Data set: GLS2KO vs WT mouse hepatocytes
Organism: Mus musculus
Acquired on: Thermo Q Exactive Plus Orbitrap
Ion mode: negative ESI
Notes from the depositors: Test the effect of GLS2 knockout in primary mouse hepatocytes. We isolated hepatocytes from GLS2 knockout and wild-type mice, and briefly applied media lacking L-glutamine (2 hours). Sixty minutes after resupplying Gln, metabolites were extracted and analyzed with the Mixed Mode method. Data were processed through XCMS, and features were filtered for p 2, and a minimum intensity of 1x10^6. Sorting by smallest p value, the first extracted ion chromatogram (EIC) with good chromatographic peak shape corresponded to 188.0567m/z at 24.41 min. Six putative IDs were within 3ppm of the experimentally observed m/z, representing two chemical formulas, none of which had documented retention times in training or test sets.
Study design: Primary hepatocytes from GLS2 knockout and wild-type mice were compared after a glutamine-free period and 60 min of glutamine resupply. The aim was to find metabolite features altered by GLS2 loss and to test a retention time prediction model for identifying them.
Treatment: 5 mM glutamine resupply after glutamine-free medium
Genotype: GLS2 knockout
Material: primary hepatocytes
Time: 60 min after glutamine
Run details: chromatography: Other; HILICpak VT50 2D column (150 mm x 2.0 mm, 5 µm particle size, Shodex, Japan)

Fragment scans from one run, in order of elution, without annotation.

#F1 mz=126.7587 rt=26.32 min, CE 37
above 50% of base peak | 126.9051

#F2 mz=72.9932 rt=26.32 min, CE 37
above 50% of base peak | 72.9931
15-50% | 50.0135

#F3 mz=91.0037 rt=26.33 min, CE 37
above 50% of base peak | 63.0196	67.3337

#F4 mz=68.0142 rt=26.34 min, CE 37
above 50% of base peak | 50.0034	68.0143

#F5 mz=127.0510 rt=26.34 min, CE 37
above 50% of base peak | 126.9051

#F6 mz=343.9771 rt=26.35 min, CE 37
above 50% of base peak | 98.9491
below 15% | 72.7383	92.7780	115.5132	290.8982	332.9499

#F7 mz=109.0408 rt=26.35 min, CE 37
above 50% of base peak | 67.0301
15-50% | 56.6136	57.6720	59.7105	64.6402	92.0208

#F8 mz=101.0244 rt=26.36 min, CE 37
above 50% of base peak | 84.9512

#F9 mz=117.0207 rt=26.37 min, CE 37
above 50% of base peak | 73.0296	117.0207
15-50% | 90.0098
below 15% | 65.0146	99.0085

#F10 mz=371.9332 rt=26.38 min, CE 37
above 50% of base peak | 126.9050

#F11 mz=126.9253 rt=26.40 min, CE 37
above 50% of base peak | 126.9051
below 15% | 127.0486

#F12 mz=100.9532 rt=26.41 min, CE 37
above 50% of base peak | 84.9513
15-50% | 71.0954

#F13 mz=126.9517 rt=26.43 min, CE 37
above 50% of base peak | 126.9051
below 15% | 127.0496

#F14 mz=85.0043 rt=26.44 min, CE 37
above 50% of base peak | 85.0044
below 15% | 57.9934	71.2164	71.2200

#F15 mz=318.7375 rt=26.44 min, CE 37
above 50% of base peak | 318.7378
15-50% | 126.9050
below 15% | 59.8395	69.1300	72.3447	78.5407	202.9928

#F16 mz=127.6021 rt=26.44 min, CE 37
above 50% of base peak | 58.3413	70.6917	106.0018	115.7915	119.6740	120.4198

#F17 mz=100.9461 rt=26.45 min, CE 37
above 50% of base peak | 100.9461
below 15% | 84.9513

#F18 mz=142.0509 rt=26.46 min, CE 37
above 50% of base peak | 50.2462	50.4209	52.0521	74.8043	92.7443	101.6919

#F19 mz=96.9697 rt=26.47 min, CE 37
above 50% of base peak | 78.9590
below 15% | 50.0591	96.9695

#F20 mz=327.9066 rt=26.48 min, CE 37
above 50% of base peak | 126.9050

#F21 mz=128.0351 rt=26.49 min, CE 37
above 50% of base peak | 128.0355
below 15% | 50.1253	50.8117	54.0630

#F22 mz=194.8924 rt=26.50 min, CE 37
above 50% of base peak | 126.9051

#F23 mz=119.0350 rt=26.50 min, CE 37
above 50% of base peak | 119.0366
15-50% | 72.9930
below 15% | 96.9075

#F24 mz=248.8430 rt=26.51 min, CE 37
above 50% of base peak | 98.9490
15-50% | 248.8434
below 15% | 126.9050

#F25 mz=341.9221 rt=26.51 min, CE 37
above 50% of base peak | 126.9051

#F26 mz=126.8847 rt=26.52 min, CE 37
above 50% of base peak | 126.9051

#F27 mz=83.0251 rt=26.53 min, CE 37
above 50% of base peak | 83.0251
below 15% | 72.8133	77.6098

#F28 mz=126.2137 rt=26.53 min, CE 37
above 50% of base peak | 53.8247	82.2658	107.7251	126.2121
15-50% | 64.8711

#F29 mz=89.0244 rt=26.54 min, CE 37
above 50% of base peak | 89.0244
below 15% | 73.0400	81.6640

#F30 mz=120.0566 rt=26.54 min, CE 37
above 50% of base peak | 120.0569
15-50% | 120.0204
below 15% | 119.0491	119.6927

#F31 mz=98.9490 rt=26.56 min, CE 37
above 50% of base peak | 98.9490
below 15% | 70.5728	82.9541

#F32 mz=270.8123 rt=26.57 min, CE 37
above 50% of base peak | 126.9052
below 15% | 71.1930

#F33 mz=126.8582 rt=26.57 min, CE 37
above 50% of base peak | 126.9051

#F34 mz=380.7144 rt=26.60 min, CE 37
above 50% of base peak | 126.9052
below 15% | 380.7151

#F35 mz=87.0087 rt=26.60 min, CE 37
above 50% of base peak | 71.8966
15-50% | 50.4286	51.4357	78.5990

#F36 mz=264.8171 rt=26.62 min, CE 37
above 50% of base peak | 98.9492	126.9053
below 15% | 85.1064	264.8178

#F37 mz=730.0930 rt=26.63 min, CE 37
above 50% of base peak | 78.9591	448.0030	562.0389
15-50% | 58.8935	346.0589
below 15% | 140.0549

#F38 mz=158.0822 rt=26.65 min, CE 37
above 50% of base peak | 71.0506	72.0456
15-50% | 158.0828

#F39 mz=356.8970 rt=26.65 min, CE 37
above 50% of base peak | 126.9051
below 15% | 59.8921	60.4057	66.5392	151.8365	219.3795

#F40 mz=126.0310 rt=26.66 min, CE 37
above 50% of base peak | 126.0311
15-50% | 62.5561	85.7052
below 15% | 61.4966	76.3151	123.6638

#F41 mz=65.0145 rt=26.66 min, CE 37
above 50% of base peak | 65.0145
below 15% | 64.0066

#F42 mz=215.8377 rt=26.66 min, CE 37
above 50% of base peak | 126.9052	215.8378
below 15% | 68.0493	89.0273

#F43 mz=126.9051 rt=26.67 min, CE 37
above 50% of base peak | 126.9051

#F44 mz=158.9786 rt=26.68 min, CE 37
above 50% of base peak | 102.9888	130.9837
below 15% | 67.0826	107.9475

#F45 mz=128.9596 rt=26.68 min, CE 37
above 50% of base peak | 77.9485	92.5364

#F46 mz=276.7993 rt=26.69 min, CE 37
above 50% of base peak | 126.9051	276.7995

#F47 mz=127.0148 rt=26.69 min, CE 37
above 50% of base peak | 126.9051
below 15% | 127.0497

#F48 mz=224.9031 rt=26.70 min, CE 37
above 50% of base peak | 126.9051

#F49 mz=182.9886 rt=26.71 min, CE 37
above 50% of base peak | 68.9957	112.9858

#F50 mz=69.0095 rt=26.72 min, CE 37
above 50% of base peak | 69.0094
below 15% | 51.0066	51.0305

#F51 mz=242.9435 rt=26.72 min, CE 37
above 50% of base peak | 174.9565
15-50% | 146.9613
below 15% | 118.9663	128.9970	196.2100

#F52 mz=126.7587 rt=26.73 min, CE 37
above 50% of base peak | 126.9051

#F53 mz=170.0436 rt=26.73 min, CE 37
above 50% of base peak | 102.0560
below 15% | 51.0119	53.1197	67.7798	69.4683	72.6919	78.9321	90.6931	129.1992

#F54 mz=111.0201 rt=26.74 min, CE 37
above 50% of base peak | 62.5227	64.4253	69.4521	93.3032	103.0823	111.0198

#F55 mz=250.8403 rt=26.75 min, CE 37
above 50% of base peak | 100.9461
15-50% | 250.8406
below 15% | 126.9052

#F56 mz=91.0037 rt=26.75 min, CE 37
above 50% of base peak | 51.9070	58.9668	78.9377

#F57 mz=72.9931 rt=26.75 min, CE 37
above 50% of base peak | 72.9931
15-50% | 58.2775	68.5980

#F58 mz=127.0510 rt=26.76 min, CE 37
above 50% of base peak | 126.9052

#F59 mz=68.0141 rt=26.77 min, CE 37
above 50% of base peak | 50.0034	68.0142

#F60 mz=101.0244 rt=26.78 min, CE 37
above 50% of base peak | 84.9512

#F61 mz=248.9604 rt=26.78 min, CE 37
above 50% of base peak | 98.9491
below 15% | 126.9051

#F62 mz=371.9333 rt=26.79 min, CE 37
above 50% of base peak | 126.9051

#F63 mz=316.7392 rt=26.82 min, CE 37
above 50% of base peak | 316.7395
15-50% | 126.9049
below 15% | 112.9855	160.0142

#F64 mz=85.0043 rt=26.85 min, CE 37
above 50% of base peak | 85.0044
below 15% | 57.9934	71.2202

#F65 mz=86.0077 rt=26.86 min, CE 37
above 50% of base peak | 86.0080
15-50% | 60.7819	62.1242

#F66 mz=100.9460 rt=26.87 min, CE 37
above 50% of base peak | 100.9462
below 15% | 84.9512

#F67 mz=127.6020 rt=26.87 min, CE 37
above 50% of base peak | 57.8221	61.5165	72.4669	79.3031	80.5135

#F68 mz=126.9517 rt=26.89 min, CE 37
above 50% of base peak | 126.9051
below 15% | 127.0515

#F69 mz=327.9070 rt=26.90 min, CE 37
above 50% of base peak | 126.9051

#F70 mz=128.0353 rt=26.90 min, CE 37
above 50% of base peak | 128.0352
below 15% | 52.4562	60.2095	63.8407	68.1168	73.4307	90.9440	96.8972

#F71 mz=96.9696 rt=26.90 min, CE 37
above 50% of base peak | 78.9591
15-50% | 96.9697
below 15% | 60.9612	69.9401

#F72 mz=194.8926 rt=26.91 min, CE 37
above 50% of base peak | 126.9051

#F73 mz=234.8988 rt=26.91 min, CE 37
above 50% of base peak | 126.9053
15-50% | 85.0044
below 15% | 76.9935	167.2038

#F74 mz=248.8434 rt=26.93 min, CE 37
above 50% of base peak | 98.9492
15-50% | 248.8436
below 15% | 126.9053

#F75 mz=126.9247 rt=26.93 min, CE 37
above 50% of base peak | 126.9050

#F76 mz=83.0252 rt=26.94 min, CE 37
above 50% of base peak | 83.0251
below 15% | 72.8153	78.7016

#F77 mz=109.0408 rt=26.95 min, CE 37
above 50% of base peak | 67.0301
15-50% | 54.4987	78.3175	85.5537	109.0407

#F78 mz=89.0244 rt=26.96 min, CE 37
above 50% of base peak | 89.0244
below 15% | 50.6838	53.7214	73.7222

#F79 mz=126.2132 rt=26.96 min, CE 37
above 50% of base peak | 126.2163
15-50% | 64.1950	67.8538	84.0063	85.2981

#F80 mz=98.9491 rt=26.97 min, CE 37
above 50% of base peak | 98.9491
below 15% | 82.9542

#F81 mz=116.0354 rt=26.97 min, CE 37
above 50% of base peak | 89.0147
below 15% | 58.9847	94.9799

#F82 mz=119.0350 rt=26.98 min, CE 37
above 50% of base peak | 119.0361
15-50% | 74.4001	115.2235

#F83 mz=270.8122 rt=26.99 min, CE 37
above 50% of base peak | 126.9050

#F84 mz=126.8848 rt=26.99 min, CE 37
above 50% of base peak | 126.9051
below 15% | 127.0497

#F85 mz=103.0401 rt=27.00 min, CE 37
above 50% of base peak | 59.0137
below 15% | 77.9038	103.0400

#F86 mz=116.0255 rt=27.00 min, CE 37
above 50% of base peak | 89.0146	116.0256
below 15% | 63.6733	82.6862	99.1166

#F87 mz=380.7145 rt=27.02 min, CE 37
above 50% of base peak | 126.9052
below 15% | 380.7148

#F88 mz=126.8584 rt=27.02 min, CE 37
above 50% of base peak | 126.9052
below 15% | 127.0499

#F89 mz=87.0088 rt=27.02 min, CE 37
above 50% of base peak | 53.4510

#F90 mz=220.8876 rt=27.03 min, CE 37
above 50% of base peak | 98.9491

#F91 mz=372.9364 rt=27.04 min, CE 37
above 50% of base peak | 126.9052
below 15% | 174.9568
